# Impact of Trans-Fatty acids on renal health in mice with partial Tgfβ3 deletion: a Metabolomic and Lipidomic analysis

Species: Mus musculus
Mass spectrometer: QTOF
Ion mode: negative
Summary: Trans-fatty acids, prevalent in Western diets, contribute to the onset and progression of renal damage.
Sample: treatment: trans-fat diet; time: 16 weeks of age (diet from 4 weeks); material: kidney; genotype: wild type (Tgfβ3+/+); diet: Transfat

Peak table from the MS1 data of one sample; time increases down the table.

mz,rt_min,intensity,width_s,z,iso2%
154.991,0.35,1.6e3,21,-,-
152.994,0.37,1.0e3,8,-,-
283.011,0.38,1.1e3,15,-,-
269.131,0.48,1.0e3,26,-,-
239.907,0.55,1.5e3,6,-,-
329.957,0.57,9.4e2,5,-,-
344.865,0.60,9.7e2,6,-,-
160.989,0.62,3.4e3,5,-,-
130.889,0.62,3.4e3,4,-,-
152.896,0.62,3.0e3,5,-,-
150.916,0.62,2.1e3,4,-,-
172.865,0.62,2.0e3,4,-,-
215.866,0.62,1.9e3,4,-,-
288.936,0.62,1.7e3,4,-,-
57.951,0.62,1.4e3,6,-,-
208.915,0.62,1.1e3,5,-,-
88.970,0.63,4.1e3,5,-,-
263.866,0.63,4.0e3,4,-,-
295.994,0.63,3.4e3,5,-,-
132.959,0.63,3.3e3,5,-,-
413.004,0.63,3.2e3,5,-,-
117.000,0.63,3.2e3,4,-,-
144.944,0.63,3.2e3,6,-,-
204.981,0.63,2.5e3,5,-,-
188.934,0.63,2.0e3,5,-,-
305.861,0.63,2.0e3,4,-,-
176.950,0.63,1.8e3,8,-,-
296.991,0.63,1.8e3,6,-,-
57.962,0.63,1.6e3,4,-,-
369.012,0.63,1.6e3,6,-,-
275.906,0.63,1.5e3,5,-,-
521.775,0.63,1.5e3,4,-,-
70.999,0.63,1.5e3,4,-,-
138.907,0.63,1.4e3,5,-,-
421.837,0.63,1.3e3,4,-,-
86.953,0.63,1.3e3,5,-,-
456.007,0.63,1.2e3,6,-,-
162.933,0.63,1.1e3,5,-,-
278.906,0.63,1.0e3,5,-,-
682.060,0.63,9.3e2,4,-,-
221.947,0.65,3.7e3,6,-,-
226.966,0.65,2.9e3,5,-,-
104.929,0.65,2.8e3,5,-,-
444.019,0.65,1.8e3,5,-,-
666.004,0.65,1.1e3,5,-,-
395.982,0.65,9.4e2,5,-,-
120.940,0.65,9.4e2,13,-,-
173.104,0.67,4.2e3,3,-,-
258.916,0.67,3.9e3,4,-,-
131.083,0.67,3.8e3,5,-,-
242.943,0.67,1.6e3,5,-,-
394.054,0.70,2.9e3,5,-,-
204.003,0.72,3.7e3,4,-,-
327.029,0.72,3.2e3,6,-,-
178.017,0.72,2.9e3,5,-,-
145.061,0.72,2.8e3,5,-,-
275.106,0.72,2.3e3,4,-,-
140.033,0.72,2.2e3,4,-,-
208.984,0.72,1.7e3,9,-,-
356.006,0.73,3.8e3,5,-,-
124.989,0.73,3.8e3,5,-,-
219.844,0.73,3.7e3,7,-,-
71.013,0.73,3.6e3,7,-,-
101.023,0.73,3.5e3,8,-,-
377.083,0.73,3.4e3,5,-,-
484.039,0.73,3.3e3,4,-,-
108.900,0.73,3.2e3,7,-,-
94.979,0.73,3.2e3,9,-,-
368.076,0.73,3.1e3,4,-,-
129.018,0.73,3.0e3,8,-,-
79.956,0.73,2.9e3,6,-,-
150.041,0.73,2.4e3,6,-,-
392.087,0.73,2.3e3,4,-,-
377.018,0.73,2.1e3,6,-,-
466.122,0.73,2.0e3,4,-,-
103.002,0.73,1.9e3,8,-,-
255.898,0.73,1.5e3,5,-,-
189.986,0.73,1.5e3,5,-,-
395.002,0.73,1.3e3,4,-,-
506.123,0.75,4.1e3,5,-,-
429.090,0.75,4.1e3,5,-,-
253.050,0.75,3.1e3,7,-,-
669.095,0.75,3.1e3,5,-,-
691.079,0.75,2.9e3,4,-,-
110.897,0.75,2.8e3,7,-,-
439.067,0.75,2.8e3,5,-,-
85.028,0.75,2.8e3,5,-,-
324.092,0.75,2.6e3,9,-,-
212.000,0.75,2.4e3,6,-,-
560.150,0.75,2.4e3,5,-,-
602.038,0.75,2.1e3,4,-,-
462.058,0.75,2.0e3,4,-,-
325.104,0.75,2.0e3,7,-,-
177.039,0.75,1.7e3,5,-,-
522.910,0.75,1.6e3,5,-,-
525.041,0.75,1.1e3,4,-,-
332.993,0.75,1.0e3,4,-,-
349.988,0.75,9.8e2,4,-,-
242.979,0.77,4.2e3,6,-,-
179.839,0.77,3.8e3,5,-,-
